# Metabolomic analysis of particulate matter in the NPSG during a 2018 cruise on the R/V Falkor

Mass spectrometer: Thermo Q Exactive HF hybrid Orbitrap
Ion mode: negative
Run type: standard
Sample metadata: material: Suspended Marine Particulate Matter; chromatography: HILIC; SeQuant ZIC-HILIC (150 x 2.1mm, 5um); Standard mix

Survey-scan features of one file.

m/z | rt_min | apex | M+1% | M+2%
157.000 | 10.45 | 1.2e5 | - | -
61.017 | 10.47 | 3.6e5 | - | -
111.019 | 10.47 | 1.4e5 | - | -
211.037 | 10.47 | 1.1e5 | - | -
118.050 | 10.48 | 2.6e5 | - | -
113.060 | 10.48 | 1.0e5 | - | -
97.065 | 10.50 | 1.2e5 | - | -
256.947 | 10.50 | 1.2e5 | - | -
66.009 | 10.51 | 3.2e5 | - | -
122.035 | 10.51 | 2.7e5 | - | -
321.050 | 10.51 | 1.8e5 | - | -
255.233 | 10.53 | 4.5e5 | 20 | -
199.170 | 10.53 | 2.6e5 | - | -
310.090 | 10.53 | 2.5e5 | - | -
221.067 | 10.53 | 1.6e5 | - | -
157.015 | 10.53 | 1.5e5 | - | -
60.979 | 10.53 | 1.5e5 | - | -
143.556 | 10.54 | 1.8e5 | - | -
185.082 | 10.54 | 1.2e5 | - | -
94.963 | 10.54 | 1.2e5 | - | -
129.055 | 10.56 | 2.6e5 | - | -
226.054 | 10.56 | 1.2e5 | - | -
149.962 | 10.56 | 1.1e5 | - | -
307.140 | 10.57 | 1.1e5 | - | -
92.024 | 10.59 | 5.2e5 | - | -
163.062 | 10.59 | 4.5e5 | - | -
82.029 | 10.59 | 4.5e5 | - | -
156.000 | 10.59 | 4.1e5 | - | -
133.051 | 10.59 | 4.0e5 | - | -
121.051 | 10.59 | 3.9e5 | - | -
138.066 | 10.59 | 2.3e5 | - | -
125.035 | 10.59 | 1.9e5 | - | -
84.008 | 10.59 | 1.5e5 | - | -
187.097 | 10.59 | 9.9e4 | - | -
61.002 | 10.62 | 4.4e5 | - | -
91.021 | 10.62 | 2.6e5 | - | -
128.034 | 10.62 | 1.3e5 | - | -
227.283 | 10.65 | 1.9e5 | - | -
60.974 | 10.65 | 1.5e5 | - | -
111.044 | 10.65 | 1.3e5 | - | -
60.982 | 10.66 | 6.9e5 | - | -
60.974 | 10.66 | 2.0e5 | - | -
137.023 | 10.66 | 1.5e5 | - | -
146.024 | 10.66 | 1.2e5 | - | -
60.869 | 10.68 | 4.9e5 | - | -
127.050 | 10.68 | 2.2e5 | - | -
185.041 | 10.68 | 1.8e5 | - | -
213.149 | 10.68 | 1.1e5 | - | -
93.033 | 10.69 | 4.8e5 | - | -
122.035 | 10.69 | 2.6e5 | - | -
352.146 | 10.69 | 2.5e5 | - | -
162.066 | 10.69 | 2.2e5 | - | -
111.055 | 10.69 | 2.2e5 | - | -
173.082 | 10.69 | 1.9e5 | - | -
144.056 | 10.69 | 1.5e5 | - | -
61.004 | 10.69 | 1.4e5 | - | -
198.078 | 10.69 | 1.2e5 | - | -
243.124 | 10.69 | 1.0e5 | - | -
80.011 | 10.69 | 1.0e5 | - | -
145.051 | 10.71 | 6.6e5 | - | -
120.056 | 10.71 | 4.8e5 | - | -
105.045 | 10.71 | 4.2e5 | - | -
148.051 | 10.71 | 4.0e5 | - | -
342.113 | 10.71 | 4.0e5 | - | -
92.024 | 10.71 | 3.4e5 | - | -
168.015 | 10.71 | 2.4e5 | - | -
127.039 | 10.71 | 1.8e5 | - | -
138.066 | 10.71 | 1.6e5 | - | -
61.017 | 10.74 | 4.4e5 | - | -
289.042 | 10.74 | 2.1e5 | - | -
280.104 | 10.75 | 1.8e5 | - | -
174.048 | 10.75 | 1.3e5 | - | -
393.535 | 10.75 | 1.2e5 | - | -
363.079 | 10.77 | 2.2e5 | - | -
60.947 | 10.77 | 2.1e5 | - | -
227.280 | 10.80 | 2.0e5 | - | -
125.899 | 10.80 | 1.9e5 | - | -
255.032 | 10.80 | 1.2e5 | - | -
61.027 | 10.81 | 2.8e5 | - | -
60.974 | 10.81 | 1.9e5 | - | -
425.569 | 10.81 | 1.5e5 | - | -
375.119 | 10.81 | 1.5e5 | - | -
157.015 | 10.81 | 1.0e5 | - | -
131.045 | 10.83 | 4.2e5 | - | -
287.125 | 10.83 | 2.2e5 | - | -
171.102 | 10.83 | 1.0e5 | - | -
219.051 | 10.84 | 7.0e5 | - | -
102.055 | 10.84 | 1.8e5 | - | -
61.009 | 10.84 | 1.8e5 | - | -
171.025 | 10.84 | 1.5e5 | - | -
289.130 | 10.84 | 1.0e5 | - | -
331.115 | 10.86 | 4.3e5 | - | -
118.040 | 10.86 | 4.2e5 | - | -
105.045 | 10.86 | 3.8e5 | - | -
120.056 | 10.86 | 3.7e5 | - | -
130.040 | 10.86 | 3.3e5 | - | -
113.035 | 10.86 | 1.8e5 | - | -
346.872 | 10.87 | 5.9e5 | - | -
348.870 | 10.87 | 3.9e5 | - | -
94.963 | 10.87 | 1.3e5 | - | -
136.051 | 10.89 | 4.3e5 | - | -
163.062 | 10.89 | 4.1e5 | - | -
138.066 | 10.89 | 1.8e5 | - | -
146.071 | 10.89 | 1.5e5 | - | -
108.019 | 10.89 | 1.5e5 | - | -
111.055 | 10.89 | 1.5e5 | - | -
134.071 | 10.89 | 1.4e5 | - | -
125.035 | 10.89 | 1.1e5 | - | -
94.989 | 10.90 | 4.6e5 | - | -
60.982 | 10.92 | 5.4e5 | - | -
61.010 | 10.92 | 1.2e5 | - | -
99.019 | 10.92 | 1.1e5 | - | -
60.870 | 10.98 | 5.9e5 | - | -
61.036 | 10.98 | 1.6e5 | - | -
105.959 | 10.98 | 1.1e5 | - | -
89.023 | 10.98 | 1.1e5 | - | -
61.002 | 10.99 | 3.9e5 | - | -
139.937 | 10.99 | 1.2e5 | - | -
256.947 | 10.99 | 1.2e5 | - | -
214.081 | 11.02 | 1.7e5 | - | -
210.059 | 11.04 | 1.6e5 | - | -
60.974 | 11.04 | 1.6e5 | - | -
78.958 | 11.04 | 1.4e5 | - | -
192.972 | 11.05 | 3.5e5 | - | -
137.035 | 11.05 | 1.9e5 | - | -
343.064 | 11.05 | 1.6e5 | - | -
135.970 | 11.05 | 1.5e5 | - | -
65.013 | 11.07 | 7.1e5 | - | -
92.024 | 11.07 | 7.1e5 | - | -
122.035 | 11.07 | 4.6e5 | - | -
123.055 | 11.07 | 4.2e5 | - | -
66.009 | 11.07 | 4.1e5 | - | -
65.997 | 11.07 | 4.1e5 | - | -
157.051 | 11.07 | 3.6e5 | - | -
95.024 | 11.07 | 3.3e5 | - | -
124.051 | 11.07 | 3.2e5 | - | -
93.008 | 11.07 | 3.0e5 | - | -
138.066 | 11.07 | 3.0e5 | - | -
74.024 | 11.07 | 2.3e5 | - | -
99.019 | 11.07 | 1.9e5 | - | -
146.071 | 11.07 | 1.7e5 | - | -
84.008 | 11.07 | 1.6e5 | - | -
808.120 | 11.07 | 1.5e5 | - | -
560.876 | 11.07 | 1.5e5 | - | -
425.570 | 11.07 | 1.2e5 | - | -
60.763 | 11.07 | 1.1e5 | - | -
96.969 | 11.08 | 6.2e5 | - | -
245.087 | 11.08 | 3.9e5 | - | -
221.999 | 11.08 | 2.0e5 | - | -
157.015 | 11.08 | 1.7e5 | - | -
61.009 | 11.10 | 1.4e5 | - | -
213.073 | 11.10 | 1.4e5 | - | -
146.024 | 11.10 | 1.3e5 | - | -
89.023 | 11.10 | 1.2e5 | - | -
263.098 | 11.10 | 1.0e5 | - | -
60.975 | 11.11 | 1.4e5 | - | -
383.044 | 11.13 | 1.9e5 | - | -
227.282 | 11.13 | 1.8e5 | - | -
96.008 | 11.13 | 1.1e5 | - | -
104.034 | 11.16 | 2.2e5 | - | -
144.014 | 11.16 | 1.2e5 | - | -
105.935 | 11.16 | 1.1e5 | - | -
61.017 | 11.17 | 2.5e5 | - | -
101.060 | 11.17 | 1.9e5 | - | -
221.067 | 11.17 | 1.4e5 | - | -
352.045 | 11.17 | 1.1e5 | - | -
61.027 | 11.19 | 2.6e5 | - | -
226.054 | 11.19 | 1.0e5 | - | -
351.041 | 11.22 | 7.5e5 | - | -
311.897 | 11.22 | 1.6e5 | - | -
149.962 | 11.22 | 1.5e5 | - | -
133.984 | 11.25 | 7.5e5 | - | -
148.051 | 11.25 | 6.7e5 | - | -
121.051 | 11.25 | 5.8e5 | - | -
189.077 | 11.25 | 3.4e5 | - | -
60.957 | 11.25 | 3.0e5 | - | -
187.062 | 11.25 | 2.8e5 | - | -
90.009 | 11.25 | 2.5e5 | - | -
121.040 | 11.25 | 2.3e5 | - | -
160.051 | 11.25 | 2.2e5 | - | -
85.028 | 11.25 | 2.1e5 | - | -
216.089 | 11.25 | 2.0e5 | - | -
202.073 | 11.25 | 1.7e5 | - | -
164.082 | 11.25 | 1.3e5 | - | -
119.024 | 11.25 | 1.3e5 | - | -
213.149 | 11.25 | 1.2e5 | - | -
94.963 | 11.25 | 1.2e5 | - | -
61.001 | 11.28 | 7.9e5 | - | -
66.009 | 11.29 | 5.0e5 | - | -
60.967 | 11.29 | 3.7e5 | - | -
215.092 | 11.29 | 1.7e5 | - | -
228.036 | 11.29 | 1.3e5 | - | -
166.061 | 11.29 | 1.2e5 | - | -
138.030 | 11.29 | 1.1e5 | - | -
214.048 | 11.31 | 2.6e5 | - | -
144.066 | 11.31 | 1.8e5 | - | -
173.009 | 11.31 | 1.3e5 | - | -
414.541 | 11.31 | 1.2e5 | - | -
60.870 | 11.32 | 4.5e5 | - | -
136.051 | 11.34 | 7.6e5 | - | -
68.013 | 11.34 | 7.4e5 | - | -
65.013 | 11.34 | 7.3e5 | - | -
163.062 | 11.34 | 7.1e5 | - | -
82.029 | 11.34 | 6.6e5 | - | -
157.051 | 11.34 | 6.4e5 | - | -
105.045 | 11.34 | 6.0e5 | - | -
171.067 | 11.34 | 5.6e5 | - | -
120.056 | 11.34 | 5.4e5 | - | -
122.035 | 11.34 | 5.2e5 | - | -
150.066 | 11.34 | 5.1e5 | - | -
118.040 | 11.34 | 5.0e5 | - | -
134.035 | 11.34 | 5.0e5 | - | -
81.045 | 11.34 | 4.7e5 | - | -
133.051 | 11.34 | 4.6e5 | - | -
82.040 | 11.34 | 4.6e5 | - | -
159.067 | 11.34 | 4.6e5 | - | -
130.040 | 11.34 | 4.5e5 | - | -
107.024 | 11.34 | 4.3e5 | - | -
110.035 | 11.34 | 4.2e5 | - | -
123.055 | 11.34 | 4.1e5 | - | -
186.078 | 11.34 | 3.7e5 | - | -
124.051 | 11.34 | 3.6e5 | - | -
175.061 | 11.34 | 3.5e5 | - | -
162.066 | 11.34 | 3.3e5 | - | -
108.019 | 11.34 | 3.0e5 | - | -
147.067 | 11.34 | 3.0e5 | - | -
177.077 | 11.34 | 3.0e5 | - | -
86.024 | 11.34 | 2.8e5 | - | -
125.035 | 11.34 | 2.7e5 | - | -
98.024 | 11.34 | 2.7e5 | - | -
111.055 | 11.34 | 2.5e5 | - | -
137.035 | 11.34 | 2.2e5 | - | -
111.019 | 11.34 | 2.2e5 | - | -
172.062 | 11.34 | 2.0e5 | - | -
97.040 | 11.34 | 2.0e5 | - | -
144.056 | 11.34 | 1.9e5 | - | -
146.035 | 11.34 | 1.8e5 | - | -
114.019 | 11.34 | 1.7e5 | - | -
108.056 | 11.34 | 1.6e5 | - | -
127.050 | 11.34 | 1.4e5 | - | -
123.019 | 11.34 | 1.3e5 | - | -
120.019 | 11.34 | 1.2e5 | - | -
191.093 | 11.34 | 1.0e5 | - | -
140.965 | 11.35 | 3.6e5 | - | -
149.046 | 11.35 | 2.1e5 | - | -
146.071 | 11.35 | 2.1e5 | - | -
198.078 | 11.35 | 1.8e5 | - | -
184.062 | 11.35 | 1.3e5 | - | -
60.974 | 11.37 | 1.6e5 | - | -
210.078 | 11.37 | 1.2e5 | - | -
78.918 | 11.38 | 9.9e4 | - | -
61.036 | 11.40 | 2.0e5 | - | -
60.947 | 11.40 | 2.0e5 | - | -
227.279 | 11.40 | 1.8e5 | - | -
131.082 | 11.41 | 6.7e5 | - | -
137.940 | 11.41 | 5.5e5 | - | -
174.088 | 11.41 | 5.0e5 | - | -
560.877 | 11.41 | 1.5e5 | - | -
60.870 | 11.43 | 5.9e5 | - | -
339.905 | 11.43 | 3.9e5 | - | -
61.010 | 11.43 | 1.2e5 | - | -
102.055 | 11.46 | 6.4e5 | - | -
202.003 | 11.46 | 1.2e5 | - | -
131.034 | 11.48 | 5.3e5 | - | -
93.008 | 11.48 | 2.4e5 | - | -
244.016 | 11.48 | 2.4e5 | - | -
173.082 | 11.48 | 1.8e5 | - | -
219.087 | 11.48 | 1.7e5 | - | -
138.066 | 11.48 | 1.7e5 | - | -
121.040 | 11.48 | 1.6e5 | - | -
97.040 | 11.48 | 1.2e5 | - | -
161.045 | 11.49 | 5.9e5 | - | -
116.927 | 11.49 | 1.7e5 | - | -
146.071 | 11.49 | 1.6e5 | - | -
233.191 | 11.49 | 1.2e5 | - | -
243.124 | 11.49 | 1.2e5 | - | -
134.035 | 11.51 | 3.7e5 | - | -
163.062 | 11.51 | 3.7e5 | - | -
171.067 | 11.51 | 3.4e5 | - | -
144.056 | 11.51 | 1.3e5 | - | -
213.149 | 11.51 | 1.0e5 | - | -
148.051 | 11.52 | 3.9e5 | - | -
65.997 | 11.52 | 2.1e5 | - | -
125.035 | 11.52 | 1.6e5 | - | -
216.089 | 11.52 | 1.6e5 | - | -
198.078 | 11.52 | 1.5e5 | - | -
134.046 | 11.54 | 7.2e5 | - | -
194.996 | 11.54 | 3.7e5 | - | -
254.698 | 11.54 | 1.9e5 | - | -
135.982 | 11.54 | 1.5e5 | - | -
134.960 | 11.54 | 1.4e5 | - | -
191.056 | 11.55 | 2.5e5 | - | -
82.040 | 11.55 | 1.8e5 | - | -
184.937 | 11.55 | 1.4e5 | - | -
201.077 | 11.55 | 1.3e5 | - | -
202.073 | 11.55 | 1.2e5 | - | -
289.130 | 11.55 | 1.1e5 | - | -
196.025 | 11.57 | 1.5e5 | - | -
60.975 | 11.57 | 1.5e5 | - | -
60.980 | 11.58 | 2.0e5 | - | -
310.054 | 11.58 | 1.0e5 | - | -
189.040 | 11.60 | 1.9e5 | - | -
61.002 | 11.64 | 4.0e5 | - | -
60.957 | 11.64 | 2.1e5 | - | -
375.119 | 11.64 | 1.7e5 | - | -
352.146 | 11.66 | 2.3e5 | - | -
210.059 | 11.66 | 1.1e5 | - | -
89.023 | 11.67 | 1.3e5 | - | -
256.947 | 11.67 | 1.2e5 | - | -
61.009 | 11.69 | 2.0e5 | - | -
149.962 | 11.70 | 1.4e5 | - | -
78.918 | 11.70 | 1.3e5 | - | -
94.963 | 11.70 | 1.2e5 | - | -
95.979 | 11.70 | 1.1e5 | - | -
353.060 | 11.75 | 5.7e5 | 17 | -
172.010 | 11.75 | 2.9e5 | - | -
88.039 | 11.75 | 1.5e5 | - | -
137.940 | 11.76 | 5.6e5 | - | -
61.017 | 11.76 | 3.7e5 | - | -
109.941 | 11.76 | 1.6e5 | - | -
146.024 | 11.76 | 1.5e5 | - | -
137.035 | 11.76 | 1.2e5 | - | -
162.066 | 11.78 | 1.4e5 | - | -
289.130 | 11.79 | 1.4e5 | - | -
245.939 | 11.79 | 1.3e5 | - | -
174.040 | 11.81 | 5.7e5 | - | -
61.009 | 11.81 | 1.3e5 | - | -
221.972 | 11.82 | 5.2e5 | - | -
121.051 | 11.82 | 4.0e5 | - | -
122.024 | 11.82 | 2.7e5 | - | -
133.051 | 11.82 | 2.5e5 | - | -
90.009 | 11.82 | 1.6e5 | - | -
202.073 | 11.82 | 1.1e5 | - | -
146.071 | 11.82 | 1.1e5 | - | -
112.039 | 11.84 | 2.6e5 | - | -
61.003 | 11.85 | 2.7e5 | - | -
61.036 | 11.85 | 2.1e5 | - | -
60.947 | 11.85 | 2.0e5 | - | -
144.056 | 11.85 | 1.4e5 | - | -
177.040 | 11.87 | 1.9e5 | - | -
61.027 | 11.88 | 3.1e5 | - | -
267.048 | 11.88 | 3.0e5 | - | -
74.024 | 11.88 | 1.4e5 | - | -
145.051 | 11.90 | 4.2e5 | - | -
60.975 | 11.90 | 1.4e5 | - | -
75.008 | 11.90 | 1.4e5 | - | -
259.119 | 11.91 | 1.3e5 | - | -
61.005 | 11.91 | 1.3e5 | - | -
311.898 | 11.91 | 1.2e5 | - | -
198.956 | 11.93 | 1.2e5 | - | -
227.277 | 11.97 | 1.7e5 | - | -
60.967 | 11.99 | 3.3e5 | - | -
296.038 | 11.99 | 1.4e5 | - | -
263.912 | 11.99 | 1.1e5 | - | -
184.937 | 12.00 | 1.4e5 | - | -
60.869 | 12.02 | 6.2e5 | - | -
61.010 | 12.02 | 1.8e5 | - | -
145.051 | 12.05 | 8.0e5 | - | -
91.029 | 12.05 | 6.9e5 | - | -
130.040 | 12.05 | 5.0e5 | - | -
171.067 | 12.05 | 4.7e5 | - | -
131.035 | 12.05 | 4.6e5 | - | -
120.056 | 12.05 | 4.2e5 | - | -
92.024 | 12.05 | 4.1e5 | - | -
157.051 | 12.05 | 4.0e5 | - | -
163.062 | 12.05 | 4.0e5 | - | -
122.035 | 12.05 | 4.0e5 | - | -
159.067 | 12.05 | 3.5e5 | - | -
90.009 | 12.05 | 3.0e5 | - | -
93.008 | 12.05 | 2.6e5 | - | -
186.078 | 12.05 | 2.5e5 | - | -
147.067 | 12.05 | 2.5e5 | - | -
189.078 | 12.05 | 2.4e5 | - | -
177.077 | 12.05 | 2.1e5 | - | -
187.062 | 12.05 | 1.9e5 | - | -
108.019 | 12.05 | 1.9e5 | - | -
146.071 | 12.05 | 1.6e5 | - | -
201.077 | 12.05 | 1.3e5 | - | -
65.013 | 12.07 | 6.3e5 | - | -
171.006 | 12.07 | 1.6e5 | - | -
74.024 | 12.07 | 1.3e5 | - | -
148.032 | 12.08 | 1.0e5 | - | -
73.028 | 12.10 | 4.7e5 | - | -
210.059 | 12.10 | 1.7e5 | - | -
310.898 | 12.10 | 1.0e5 | - | -
157.015 | 12.11 | 1.8e5 | - | -
77.053 | 12.13 | 1.7e5 | - | -
172.976 | 12.14 | 1.9e5 | - | -
193.973 | 12.14 | 1.3e5 | - | -
61.001 | 12.17 | 7.4e5 | - | -
81.045 | 12.17 | 3.1e5 | - | -
171.015 | 12.17 | 2.3e5 | - | -
150.959 | 12.17 | 1.4e5 | - | -
99.019 | 12.17 | 1.3e5 | - | -
114.019 | 12.17 | 1.2e5 | - | -
207.953 | 12.17 | 1.1e5 | - | -
150.066 | 12.19 | 3.1e5 | - | -
173.008 | 12.19 | 2.0e5 | - | -
239.017 | 12.19 | 1.7e5 | - | -
66.009 | 12.20 | 3.5e5 | - | -
